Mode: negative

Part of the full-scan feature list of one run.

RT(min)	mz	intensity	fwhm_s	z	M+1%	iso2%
1.46	161.891	5.3e1	130	-	-	-
1.46	158.891	4.8e1	33	-	-	-
1.46	406.944	4.5e1	5	-	-	-
1.46	250.942	4.3e1	10	-	-	-
1.46	403.935	3.5e1	5	-	-	-
1.46	548.840	2.3e1	5	-	-	-
1.48	438.036	9.6e2	4	1	20	10
1.48	437.043	8.8e2	4	-	-	-
1.48	683.978	2.3e2	5	-	-	-
1.48	159.891	8.0e1	31	-	-	-
1.48	164.892	6.8e1	48	-	-	-
1.48	462.787	5.4e1	8	-	-	-
1.48	460.786	4.8e1	7	-	-	-
1.48	161.893	4.6e1	18	-	-	-
1.48	456.787	2.8e1	7	-	-	-
1.58	144.893	2.7e1	17	-	-	-
1.60	256.895	2.7e1	8	-	-	-
1.62	515.942	1.9e2	5	-	-	-
1.62	400.940	9.3e1	4	-	-	-
1.62	286.929	9.1e1	6	1	17	-
1.62	260.891	8.5e1	5	-	-	-
1.62	571.864	6.6e1	5	-	-	-
1.62	156.893	6.1e1	30	-	-	-
1.62	417.943	6.0e1	4	-	-	-
1.62	257.892	5.6e1	5	-	-	-
1.62	196.950	4.3e1	6	-	-	-
1.62	384.968	4.3e1	6	-	-	-
1.63	402.942	2.3e2	10	-	-	-
1.63	115.003	1.4e2	6	-	-	-
1.63	284.931	1.1e2	6	-	-	-
1.63	404.937	1.1e2	9	-	-	-
1.63	162.891	1.0e2	116	-	-	-
1.63	160.890	7.5e1	127	-	-	-
1.63	258.890	6.3e1	6	-	-	-
1.63	254.894	4.6e1	5	-	-	-
1.65	402.938	1.8e2	7	-	-	-
1.65	262.895	3.1e1	6	-	-	-
1.67	304.783	2.6e1	17	-	-	-
1.67	247.938	2.4e1	10	-	-	-
1.73	308.782	2.3e1	34	-	-	-
1.77	304.788	3.0e1	9	-	-	-
1.79	302.783	2.7e1	18	-	-	-
1.80	146.899	3.3e1	17	-	-	-
1.82	1207.347	9.1e1	4	-	-	-
1.84	452.031	3.0e1	4	-	-	-
1.87	513.141	8.2e1	7	-	-	-
1.87	1339.391	5.7e1	7	-	-	-
1.89	611.131	2.8e1	10	-	-	-
1.92	122.968	3.5e1	35	-	-	-
1.97	450.049	1.7e3	5	1	19	19
1.97	505.968	5.6e1	6	-	-	-
2.01	130.085	3.3e1	5	-	-	-
2.01	144.895	2.7e1	23	-	-	-
2.02	303.783	2.3e1	6	-	-	-
2.04	1191.360	1.2e2	5	-	-	-
2.04	1193.376	3.2e1	6	-	-	-
2.07	1324.400	3.6e1	4	-	-	-
2.14	302.780	2.4e1	6	-	-	-
2.16	250.941	3.2e1	6	-	-	-
2.16	304.787	2.6e1	11	-	-	-
2.16	306.781	2.4e1	23	-	-	-
2.21	500.133	2.4e2	4	-	-	-
2.28	158.891	4.6e1	34	-	-	-
2.33	246.934	2.7e1	21	-	-	-
2.41	250.936	3.3e1	7	-	-	-
2.41	305.777	3.0e1	8	-	-	-
2.52	164.892	5.3e1	50	-	-	-
2.52	306.781	2.5e1	12	-	-	-
2.53	483.005	2.6e1	7	-	-	-
2.55	479.032	8.2e1	5	-	-	-
2.55	176.035	5.9e1	3	-	-	-
2.58	302.780	2.3e1	7	-	-	-
2.64	315.070	1.0e2	3	-	-	-
2.64	250.941	2.4e1	6	-	-	-
2.67	246.937	2.6e1	30	-	-	-
2.69	158.891	3.6e1	33	-	-	-
2.70	144.893	2.6e1	17	-	-	-
2.72	250.940	3.1e1	39	-	-	-
2.77	146.896	3.3e1	51	-	-	-
2.82	478.079	2.2e3	3	-	-	-
2.82	480.081	4.9e2	3	-	-	-
2.84	315.067	4.9e2	3	-	-	-
2.86	306.787	2.5e1	8	-	-	-
2.87	144.897	2.4e1	11	-	-	-
2.96	164.894	4.6e1	20	-	-	-
3.03	248.938	3.6e1	49	-	-	-
3.03	246.934	2.4e1	38	-	-	-
3.04	304.784	2.6e1	7	-	-	-
3.04	143.900	2.5e1	14	-	-	-
3.04	302.783	2.3e1	13	-	-	-
3.06	144.895	2.9e1	12	-	-	-
3.08	164.891	4.2e1	10	-	-	-
3.09	420.041	5.6e2	3	-	-	-
3.11	323.131	2.6e2	4	-	-	-
3.16	494.078	3.6e2	5	-	-	-
3.16	342.994	1.4e2	5	-	-	-
3.16	152.009	8.3e1	3	-	-	-
3.18	285.055	9.6e2	6	1	32	-
3.20	158.890	3.4e1	14	-	-	-
3.25	304.781	2.7e1	9	-	-	-
3.28	159.892	5.4e1	99	-	-	-
3.28	493.054	2.8e1	5	-	-	-
3.33	158.892	4.5e1	55	-	-	-
3.35	494.100	1.2e3	3	-	-	-
3.37	492.093	3.1e3	8	1	46	-
3.37	570.931	9.0e1	3	-	-	-
3.37	453.036	3.9e1	4	-	-	-
3.38	448.052	2.4e3	4	-	-	-
3.38	450.051	3.7e2	3	-	-	-
3.38	502.973	1.6e2	6	-	-	-
3.38	504.966	9.1e1	4	-	-	-
3.40	286.063	2.0e2	5	-	-	-
3.49	523.060	9.6e1	6	-	-	-
3.49	161.893	3.7e1	5	-	-	-
3.52	144.893	2.4e1	7	-	-	-
3.54	755.196	2.8e2	3	1	41	-
3.54	164.892	4.3e1	33	-	-	-
3.54	248.939	2.4e1	11	-	-	-
3.55	161.891	3.9e1	15	-	-	-
3.59	146.898	3.2e1	28	-	-	-
3.59	248.934	2.5e1	16	-	-	-
3.69	246.935	3.2e1	13	-	-	-
3.71	1133.283	4.1e1	4	-	-	-
3.72	739.201	1.2e4	4	1	23	7
3.72	841.126	3.3e2	3	-	-	-
3.72	885.095	2.2e2	3	-	-	-
3.72	843.121	1.6e2	4	-	-	-
3.72	879.090	1.0e2	5	-	-	-
3.72	834.127	8.5e1	4	-	-	-
3.72	593.144	7.3e1	3	-	-	-
3.72	250.943	2.9e1	9	-	-	-
3.74	508.088	9.2e1	5	-	-	-
3.84	158.889	3.5e1	16	-	-	-
3.88	161.893	3.9e1	15	-	-	-
3.89	478.060	1.3e3	3	-	-	-
3.89	873.152	7.2e2	3	1	47	-
3.89	509.048	2.8e2	4	1	29	-
3.91	674.090	2.3e1	3	-	-	-
3.93	385.110	1.4e2	4	-	-	-
3.96	519.179	1.7e2	3	-	-	-
4.00	164.890	3.6e1	5	-	-	-
4.01	307.082	1.7e2	3	-	-	-
4.08	755.196	1.1e2	5	-	-	-
4.08	756.210	4.3e1	6	-	-	-
4.08	161.890	3.7e1	21	-	-	-
4.08	248.937	2.5e1	38	-	-	-
4.10	551.175	7.4e1	5	-	-	-
4.13	144.893	2.7e1	7	-	-	-
4.17	209.042	2.4e2	3	-	-	-
4.17	133.012	1.4e2	3	-	-	-
4.23	697.065	1.3e2	3	-	-	-
4.23	647.065	5.8e1	3	-	-	-
4.25	593.146	8.6e3	4	1	20	6
4.25	696.071	9.1e1	4	-	-	-
4.30	164.893	3.7e1	40	-	-	-
4.35	740.213	6.9e1	7	-	-	-
4.35	146.896	3.6e1	70	-	-	-
4.39	159.891	5.0e1	39	-	-	-
4.52	431.188	2.1e2	4	-	-	-
4.57	158.889	3.4e1	16	-	-	-
4.59	577.150	1.9e4	3	1	18	6
4.59	723.040	4.1e2	4	1	30	-
4.59	677.073	3.7e2	3	-	-	-
4.59	725.065	3.4e2	4	-	-	-
4.59	676.068	2.3e2	3	-	-	-
4.59	722.047	2.3e2	4	-	-	-
4.59	680.081	1.7e2	5	-	-	-
4.59	727.071	1.1e2	3	-	-	-
4.59	818.963	3.4e1	3	-	-	-
4.66	521.195	2.7e2	4	-	-	-
4.66	717.266	9.7e1	9	-	-	-
4.66	162.891	8.1e1	436	-	-	-
4.68	306.779	2.3e1	12	-	-	-
4.74	146.899	2.3e1	7	-	-	-
4.78	389.119	2.3e2	3	1	30	-
4.80	144.893	3.1e1	33	-	-	-
4.80	701.198	2.6e1	4	-	-	-
4.85	158.891	3.6e1	59	-	-	-
4.86	735.063	1.7e3	3	1	35	46
4.86	732.055	1.3e3	5	-	-	-
4.86	733.060	1.2e3	4	1	35	-
4.86	677.128	1.1e3	5	1	36	-
4.86	339.065	1.1e3	3	-	-	-
4.86	224.063	6.2e2	5	-	-	-
4.86	679.142	5.8e2	4	1	35	-
4.86	805.022	5.3e2	4	1	67	105
4.86	728.061	3.3e2	3	1	50	61
4.86	801.028	3.1e2	3	-	-	-
4.86	340.074	2.7e2	5	-	-	-
4.86	731.052	2.2e2	5	-	-	-
4.86	1131.061	2.1e2	7	1	58	66
4.86	1129.051	1.8e2	3	-	-	-
4.86	427.099	1.6e2	4	1	28	-
4.86	1073.136	1.4e2	3	-	-	-
4.86	741.065	1.4e2	5	-	-	-
4.86	742.057	1.2e2	3	-	-	-
4.86	482.953	1.0e2	5	-	-	-
4.86	179.069	9.7e1	3	-	-	-
4.86	877.952	8.5e1	6	1	73	-
4.86	1203.011	7.5e1	3	-	-	-
